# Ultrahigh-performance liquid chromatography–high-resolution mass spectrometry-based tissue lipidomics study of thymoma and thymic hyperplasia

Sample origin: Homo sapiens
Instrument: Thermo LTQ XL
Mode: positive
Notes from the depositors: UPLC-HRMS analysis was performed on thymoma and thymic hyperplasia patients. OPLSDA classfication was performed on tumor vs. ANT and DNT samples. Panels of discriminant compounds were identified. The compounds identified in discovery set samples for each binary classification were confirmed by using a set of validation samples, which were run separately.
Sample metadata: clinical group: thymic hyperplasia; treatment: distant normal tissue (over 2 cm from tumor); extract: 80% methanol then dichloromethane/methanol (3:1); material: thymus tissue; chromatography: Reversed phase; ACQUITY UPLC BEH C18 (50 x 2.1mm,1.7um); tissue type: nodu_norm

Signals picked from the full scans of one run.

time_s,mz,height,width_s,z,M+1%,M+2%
148,132.101,7.0e4,20,-,-,-
148,145.169,5.1e4,11,-,-,-
148,121.122,4.6e4,29,-,-,-
149,218.060,3.5e3,101,-,-,-
150,728.586,1.4e4,8,1,37,9
150,932.581,3.2e3,26,1,77,-
153,854.564,2.9e3,39,-,-,-
154,151.096,8.0e3,77,-,-,-
154,125.070,5.2e3,27,-,-,-
154,167.154,5.0e3,49,-,-,-
154,670.465,3.3e3,9,1,41,-
155,132.138,4.4e3,134,-,-,-
156,684.559,1.3e4,9,1,38,-
158,104.070,2.1e4,353,-,-,-
158,788.541,1.3e4,12,1,46,-
158,420.358,7.7e3,9,1,26,-
158,668.564,4.0e3,9,1,29,-
159,196.863,5.5e3,21,-,-,-
160,652.404,1.0e4,9,1,43,-
160,198.744,3.4e3,12,-,-,-
161,852.548,3.8e3,15,1,47,-
162,445.366,1.8e4,14,1,25,-
162,791.560,8.2e3,22,-,-,-
162,150.112,5.2e3,45,-,-,-
162,506.418,3.8e3,11,1,32,-
162,198.746,3.1e3,22,-,-,-
163,240.268,2.4e4,9,1,11,-
163,640.533,1.5e4,9,1,30,-
163,283.299,9.5e3,9,1,12,-
163,241.252,9.0e3,11,1,15,-
165,516.424,2.6e4,11,1,26,-
165,488.392,4.4e3,16,1,29,-
166,835.586,5.8e3,22,1,44,-
166,123.091,4.8e3,149,-,-,-
168,756.549,3.1e3,8,-,-,-
170,111.091,6.7e4,8,-,-,-
170,596.507,1.4e4,8,1,26,-
170,834.582,1.3e4,21,-,-,-
172,790.557,2.3e4,22,-,-,-
172,110.059,1.2e4,353,-,-,-
172,196.865,5.6e3,31,-,-,-
172,167.154,4.1e3,13,-,-,-
172,528.497,2.9e3,8,-,-,-
174,475.355,7.6e3,8,1,27,-
174,489.219,5.4e3,9,-,-,-
175,111.091,7.0e4,17,1,5,-
175,800.577,2.0e4,13,1,35,8
175,796.545,6.3e3,8,1,46,-
175,624.538,5.2e3,10,1,38,-
175,682.360,3.1e3,10,-,-,-
175,198.748,3.0e3,20,-,-,-
176,338.341,6.8e4,8,1,12,-
176,383.398,3.8e4,10,1,13,-
176,675.674,3.0e4,7,1,42,7
176,649.658,1.6e4,7,1,35,-
176,312.325,1.0e4,8,1,22,-
176,355.367,6.6e3,8,-,-,-
176,196.867,5.6e3,15,-,-,-
176,130.122,3.6e3,12,-,-,-
177,552.481,1.0e4,8,1,26,-
180,427.355,7.6e3,12,1,29,-
180,490.423,6.9e3,15,1,31,-
181,145.169,5.4e4,37,-,-,-
181,100.111,2.2e4,315,-,-,-
181,798.562,2.0e4,14,1,47,-
181,446.373,1.0e4,9,1,26,-
182,818.588,3.6e4,22,1,44,10
182,407.350,5.3e3,9,-,-,-
183,195.122,1.4e4,231,-,-,-
183,126.054,8.5e3,149,-,-,-
183,196.866,4.8e3,15,-,-,-
183,429.334,4.8e3,11,1,34,-
184,474.392,1.4e4,9,1,30,-
184,510.485,3.5e3,15,-,-,-
185,196.869,4.4e3,4,-,-,-
185,756.550,3.7e3,7,1,46,-
187,144.138,3.4e3,121,-,-,-
187,536.486,3.2e3,8,-,-,-
188,182.165,1.0e4,134,-,-,-
188,508.455,7.7e3,11,1,27,-
189,136.061,5.3e3,29,-,-,-
190,878.645,3.3e3,20,-,-,-
191,642.434,8.6e3,11,1,39,12
193,670.466,3.4e4,9,1,30,9
193,492.460,3.3e3,11,-,-,-
193,624.251,3.1e3,8,1,32,-
194,184.180,2.6e4,213,-,-,-
194,800.578,1.6e4,16,-,-,-
194,464.429,6.5e3,9,1,25,-
194,596.220,4.9e3,11,1,36,-
195,580.512,6.0e3,9,1,47,-
197,816.572,2.2e4,12,1,46,-
198,145.169,5.2e4,9,-,-,-
198,168.123,9.1e3,350,-,-,-
198,468.475,5.2e3,9,1,42,-
198,860.599,3.2e3,8,-,-,-
200,111.091,6.8e4,13,-,-,-
200,445.365,5.3e3,9,-,-,-
201,536.501,1.6e4,31,-,-,-
201,698.496,6.7e3,11,1,46,-
